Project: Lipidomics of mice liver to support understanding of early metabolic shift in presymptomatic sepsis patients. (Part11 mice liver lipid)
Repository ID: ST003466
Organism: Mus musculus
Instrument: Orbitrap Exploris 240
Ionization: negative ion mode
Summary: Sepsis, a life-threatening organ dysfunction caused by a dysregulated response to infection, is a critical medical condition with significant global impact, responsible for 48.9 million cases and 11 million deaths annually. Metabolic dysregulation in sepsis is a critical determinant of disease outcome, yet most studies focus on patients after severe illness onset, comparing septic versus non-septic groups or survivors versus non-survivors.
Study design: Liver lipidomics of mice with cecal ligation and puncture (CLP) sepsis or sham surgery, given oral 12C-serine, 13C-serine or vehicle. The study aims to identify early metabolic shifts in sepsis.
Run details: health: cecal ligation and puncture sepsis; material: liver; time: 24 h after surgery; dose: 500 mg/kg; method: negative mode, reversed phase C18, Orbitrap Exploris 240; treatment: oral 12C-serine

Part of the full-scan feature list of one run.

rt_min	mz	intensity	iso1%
12.44	736.354	8.0e4	37
12.44	227.894	7.0e4	-
12.44	924.650	6.5e4	-
12.44	313.968	6.4e4	-
12.46	288.936	2.7e5	-
12.47	726.544	7.2e4	-
12.47	723.483	6.7e4	-
12.49	215.868	2.6e5	-
12.49	225.897	1.6e5	-
12.49	229.921	1.4e5	-
12.49	1046.125	1.2e5	66
12.49	1098.540	1.1e5	55
12.49	303.939	7.8e4	-
12.49	824.579	7.7e4	51
12.49	241.946	6.7e4	-
12.50	1031.555	1.3e5	44
12.50	776.341	1.1e5	45
12.50	777.474	9.7e4	55
12.50	923.646	9.4e4	-
12.50	1054.157	8.1e4	76
12.51	1035.231	3.5e5	90
12.51	1044.126	1.0e5	74
12.51	274.960	7.9e4	-
12.51	1036.568	6.8e4	75
12.52	822.578	1.9e5	54
12.52	902.600	1.1e5	-
12.52	952.543	7.4e4	57
12.52	1092.523	7.3e4	-
12.52	705.512	7.0e4	-
12.52	1160.509	6.7e4	-
12.54	204.974	1.7e5	-
12.54	946.586	7.2e4	51
12.54	1056.154	6.6e4	-
12.55	1030.551	2.2e5	-
12.55	968.580	2.0e5	59
12.55	849.596	9.3e4	-
12.56	962.564	3.2e5	55
12.56	884.569	1.1e5	57
12.57	901.597	3.2e5	-
12.57	756.554	1.1e5	51
12.57	830.646	9.1e4	-
12.57	313.054	7.1e4	-
12.57	916.568	6.7e4	93
12.58	890.565	1.2e5	-
12.63	297.869	6.4e4	-
12.69	1013.200	1.0e5	-
12.71	1081.175	1.4e5	71
12.71	1084.165	7.0e4	48
12.72	802.356	6.5e4	46
12.73	1079.188	1.2e5	95
12.73	1011.200	1.1e5	96
12.73	1002.172	9.9e4	99
12.73	1001.172	8.0e4	-
12.73	1014.199	7.1e4	-
12.77	378.858	7.2e4	-
12.77	862.557	6.9e4	53
12.79	753.473	1.0e5	47
12.79	681.512	8.1e4	57
12.79	769.558	6.4e4	-
12.80	762.369	8.1e4	-
12.81	752.340	1.8e5	41
12.82	768.554	1.4e5	-
12.82	796.576	6.9e4	-
12.86	570.846	1.6e5	11
12.88	600.513	1.9e5	40
12.88	611.545	1.5e5	26
12.88	638.834	1.1e5	-
12.88	627.532	1.1e5	53
12.91	610.541	3.4e5	-
12.91	818.570	1.1e5	-
12.92	882.622	1.3e5	55
13.02	1083.166	1.1e5	51
13.03	1028.191	1.1e5	100
13.03	1001.171	9.9e4	-
13.05	1079.188	1.5e5	88
13.05	1002.172	1.0e5	-
13.06	1003.170	1.2e5	62
13.06	706.821	7.4e4	-
13.07	875.145	1.7e5	-
13.07	877.144	1.4e5	48
13.08	797.481	2.2e5	-
13.08	876.145	1.5e5	-
13.08	356.923	6.6e4	-
13.09	440.889	3.2e5	-
13.09	372.901	2.2e5	-
13.09	671.484	1.9e5	54
13.09	698.502	1.8e5	33
13.09	748.502	1.5e5	-
13.09	421.226	1.5e5	-
13.09	775.347	1.2e5	52
13.10	311.169	3.1e5	-
13.10	680.515	2.9e5	-
13.10	762.369	2.8e5	57
13.10	756.336	2.1e5	37
13.10	803.455	1.2e5	52
13.10	1299.973	6.4e4	101
13.11	1116.211	1.0e5	91
13.11	725.479	9.6e4	-
13.11	277.184	9.1e4	-
13.12	593.122	1.9e5	60
13.12	798.484	8.8e4	-
13.12	465.247	7.5e4	-
13.13	339.200	2.0e5	-
13.13	449.312	7.5e4	-
13.14	961.616	8.6e4	-
13.14	291.200	6.8e4	-
13.14	436.877	6.4e4	-
13.15	794.570	2.5e5	57
13.15	1203.130	1.4e5	-
13.15	239.949	1.4e5	-
13.15	361.889	1.2e5	-
13.15	367.906	1.1e5	-
13.17	899.646	3.1e5	41
13.17	1219.217	2.2e5	98
13.17	201.071	2.2e5	-
13.17	1213.256	2.0e5	76
13.17	821.630	1.4e5	-
13.17	868.612	1.3e5	-
13.17	873.630	1.1e5	-
13.17	498.847	1.1e5	-
13.17	1238.140	1.0e5	102
13.17	1056.568	9.3e4	-
13.17	967.634	8.6e4	-
13.17	316.887	7.7e4	-
13.17	1212.160	7.0e4	-
13.18	325.184	3.8e5	-
13.18	790.596	3.2e5	52
13.18	1125.268	2.7e5	87
13.18	203.074	2.0e5	-
13.18	816.612	2.0e5	-
13.18	1240.139	1.9e5	-
13.18	817.614	1.9e5	49
13.18	1226.149	1.4e5	111
13.18	227.495	1.3e5	-
13.18	884.637	1.3e5	-
13.18	994.596	1.3e5	-
13.18	830.591	1.2e5	-
13.18	1211.266	1.2e5	92
13.18	869.617	1.2e5	-
13.18	1063.137	1.1e5	-
13.18	418.894	6.8e4	-
13.19	297.047	3.1e5	-
13.19	926.610	2.9e5	70
13.19	1115.210	2.1e5	-
13.19	874.511	1.7e5	55
13.19	1139.153	1.6e5	-
13.19	766.538	1.2e5	-
13.19	894.629	1.1e5	-
13.19	1142.153	1.0e5	-
13.19	1143.236	9.7e4	-
13.19	430.860	9.4e4	-
13.19	1102.190	8.8e4	-
13.19	299.919	8.7e4	-
13.19	379.156	8.6e4	-
13.19	424.911	8.5e4	-
13.19	492.898	7.6e4	-
13.20	636.557	4.0e5	52
13.20	1079.187	3.7e5	84
13.20	1029.153	2.8e5	-
13.20	894.155	2.2e5	64
13.20	880.529	2.2e5	45
13.20	1114.248	1.9e5	-
13.20	893.155	1.8e5	-
13.20	576.863	1.6e5	-
13.20	1112.248	1.6e5	-
13.20	1005.169	1.5e5	-
13.20	1004.169	1.4e5	-
13.20	848.595	1.4e5	59
13.20	942.500	1.3e5	-
13.20	802.513	1.2e5	-
13.20	752.559	7.5e4	-
13.20	1010.485	7.1e4	-
13.21	706.530	2.4e5	-
13.21	803.105	2.4e5	78
13.21	508.876	2.4e5	-
13.21	377.273	2.0e5	40
13.21	1001.171	1.9e5	87
13.21	626.528	1.7e5	48
13.21	697.500	1.6e5	32
13.21	653.492	1.4e5	-
13.21	1085.219	1.2e5	83
13.21	294.953	9.8e4	-
13.21	312.172	7.0e4	-
13.21	204.957	6.6e4	-
13.22	653.547	2.4e5	62
13.22	679.563	1.9e5	44
13.22	730.560	1.9e5	60
13.22	788.385	1.7e5	62
13.22	823.495	1.3e5	44
13.22	1207.716	1.3e5	84
13.22	228.960	8.7e4	-
13.22	751.494	6.8e4	-
13.23	775.515	3.8e5	49
13.23	652.543	3.2e5	-
13.23	494.245	2.8e5	-
13.23	778.356	2.4e5	55
13.23	724.518	1.2e5	59
13.23	1030.186	9.7e4	-
13.23	782.351	9.1e4	-
13.23	327.921	6.9e4	-
13.24	504.135	7.9e4	-
13.25	1011.200	3.0e5	98
13.25	979.632	9.2e4	54
13.25	465.247	7.8e4	-
13.26	911.647	2.1e5	64
13.26	507.294	7.2e4	-
13.26	973.615	7.1e4	-
13.27	607.328	3.8e5	42
13.27	820.585	3.1e5	55
13.27	885.632	2.1e5	39
13.27	930.544	1.5e5	49
13.27	924.528	1.3e5	63
13.27	852.528	9.6e4	53
13.27	1163.216	9.3e4	52
13.27	992.515	8.6e4	77
13.27	1060.502	7.7e4	44
13.27	998.532	6.7e4	47
13.27	566.284	6.6e4	-
13.29	857.674	3.3e5	55
13.29	1141.152	1.3e5	-
13.29	494.106	8.5e4	-
13.29	1031.191	6.8e4	-
13.29	1162.218	6.5e4	-
13.30	852.656	2.0e5	49
13.30	1003.170	2.0e5	-
13.30	842.628	1.0e5	-
13.30	204.974	8.4e4	-
13.30	875.684	8.1e4	59
13.30	953.619	7.9e4	60
13.30	925.661	6.9e4	76
13.30	807.615	6.9e4	-
13.31	261.892	8.6e4	-
13.34	1482.905	1.2e5	92
13.34	677.544	8.4e4	-
13.35	599.528	1.1e5	36
13.35	467.189	7.3e4	-
13.36	602.528	2.6e5	42
13.36	680.544	1.6e5	39
13.36	629.547	1.6e5	42
13.36	626.548	9.9e4	51
13.36	207.837	7.6e4	-
13.36	797.585	7.6e4	-
13.36	625.535	7.3e4	-
13.37	609.557	1.8e5	48
13.37	254.917	7.2e4	-
13.37	205.840	6.8e4	-
13.38	1230.206	1.8e5	-
13.38	838.558	1.3e5	47
13.38	846.622	1.3e5	43
13.38	1180.196	8.2e4	65
13.38	936.112	7.0e4	74
13.40	1139.154	3.4e5	-
13.40	1088.157	1.9e5	80
13.40	1062.139	1.8e5	105
13.40	1175.181	1.5e5	-
13.40	1085.137	1.5e5	107
13.40	884.637	1.3e5	-
13.40	1232.199	1.2e5	49
13.40	1084.141	1.2e5	-
13.40	846.565	1.1e5	51
13.40	828.589	7.8e4	-
13.40	1291.165	7.1e4	73
13.40	1120.207	7.0e4	-
13.40	638.573	6.6e4	-
13.41	1061.139	1.5e5	-
13.41	870.561	7.3e4	-
13.41	733.543	6.9e4	-
13.42	951.234	3.5e5	78
13.42	688.588	1.6e5	45
13.42	1020.222	8.7e4	-
13.42	705.578	7.5e4	-
13.43	678.558	1.1e5	-
13.43	238.932	1.1e5	-
13.43	634.822	6.5e4	-
13.45	232.915	1.5e5	-
13.45	802.641	8.8e4	-
13.45	792.611	7.0e4	-
13.46	692.340	1.8e5	34
13.46	644.851	1.1e5	-
13.46	828.656	8.0e4	-
13.47	378.918	3.9e5	-
13.47	514.893	2.1e5	-
13.47	650.573	1.7e5	62
13.47	641.547	1.3e5	59
13.47	306.919	9.9e4	-
13.47	692.543	7.2e4	-
13.47	818.629	6.9e4	78
13.48	1024.178	3.7e5	-
13.48	970.190	2.8e5	32
13.48	624.557	2.1e5	32
13.48	879.142	2.0e5	40
13.48	368.889	1.7e5	-
13.48	1153.189	1.4e5	-
13.48	640.544	1.3e5	-
13.48	436.877	1.2e5	-
13.48	614.528	1.1e5	46
13.48	384.935	1.1e5	-
13.48	566.835	9.0e4	-
13.48	1102.088	8.3e4	58
13.48	1125.178	6.8e4	98
13.49	582.880	1.3e5	-
13.49	259.934	1.2e5	-
13.49	504.864	9.8e4	-
13.49	395.908	8.6e4	-
13.49	650.867	8.5e4	-
13.49	712.838	7.6e4	-
13.50	446.906	2.3e5	-
13.50	226.966	1.4e5	-
13.52	664.588	1.3e5	42
13.52	817.177	1.0e5	63
13.52	654.559	8.8e4	56
13.52	362.940	8.2e4	-
13.52	370.886	6.7e4	-
13.52	868.643	6.5e4	-
13.53	905.228	1.5e5	78
13.53	964.212	1.2e5	-
13.53	593.122	8.9e4	-
13.53	845.675	8.5e4	-
13.53	744.139	8.4e4	72
13.53	452.922	8.0e4	-
13.53	594.123	6.7e4	-
13.54	248.960	3.6e5	-
13.54	316.948	2.1e5	-
13.54	300.902	1.4e5	-
13.54	572.852	9.3e4	-
13.55	814.640	1.0e5	-
13.55	728.559	1.0e5	-
13.56	1155.190	1.0e5	-
13.56	609.330	7.1e4	-
13.57	803.105	3.0e5	-
13.57	805.103	2.0e5	44
13.57	893.154	1.9e5	-
13.57	1231.203	1.8e5	-
13.57	977.606	1.3e5	-
13.57	796.585	1.1e5	-
13.58	983.616	3.4e5	-
13.58	973.647	2.4e5	57
13.58	909.636	2.3e5	56
13.58	1010.635	2.2e5	-
13.58	676.588	1.7e5	-
13.58	1045.589	1.5e5	-
13.58	846.669	8.8e4	-
13.59	203.074	4.0e5	-
13.59	941.636	3.4e5	-
13.59	942.647	3.3e5	46
13.59	1123.607	2.9e5	84
13.59	1294.236	2.9e5	85
13.59	201.071	2.6e5	-
13.59	1254.147	2.5e5	-
13.59	1300.167	2.2e5	123
13.59	1191.593	1.9e5	-
13.59	931.614	1.4e5	-
13.59	932.619	1.4e5	-
13.59	609.558	1.3e5	-
13.59	804.589	1.2e5	-
13.59	1078.619	1.0e5	-
13.60	1293.235	2.0e5	-
13.60	1187.751	2.0e5	64
13.60	971.654	1.9e5	-
13.60	1009.622	1.8e5	-
13.60	227.493	1.6e5	-
13.60	1041.634	1.3e5	-
13.60	979.600	1.2e5	-
13.60	907.604	1.1e5	-
13.61	387.097	2.4e5	-
13.61	1087.127	2.0e5	-
13.61	1086.128	1.8e5	-
13.61	1322.190	1.1e5	-
13.61	905.600	1.1e5	-
13.61	449.312	9.9e4	-
13.62	917.634	3.8e5	-
13.62	1176.183	2.6e5	89
13.62	984.621	2.6e5	53
13.62	883.621	2.6e5	45
13.62	1303.170	2.2e5	-
13.62	947.631	2.1e5	-
13.62	1051.598	1.6e5	79
13.62	1085.128	1.5e5	-
13.62	973.589	1.3e5	90
13.62	1015.621	1.3e5	-
13.62	951.591	1.1e5	-
13.64	1035.622	3.7e5	49
13.64	1097.592	2.6e5	74
13.64	1103.608	1.7e5	57
13.64	1029.159	1.6e5	55
13.64	945.639	1.6e5	-
13.64	1019.221	1.5e5	60
13.64	1019.578	1.5e5	-
13.64	861.184	1.1e5	-
13.64	943.205	8.3e4	-
13.65	657.512	3.3e5	44
13.65	957.604	2.4e5	56
13.65	1229.207	1.4e5	101
13.65	1087.565	1.1e5	-
13.65	495.221	9.9e4	-
13.65	771.638	9.1e4	-
13.65	1013.630	8.3e4	-
13.66	346.018	3.4e5	-
13.66	725.499	3.2e5	-
13.66	1153.188	1.2e5	60
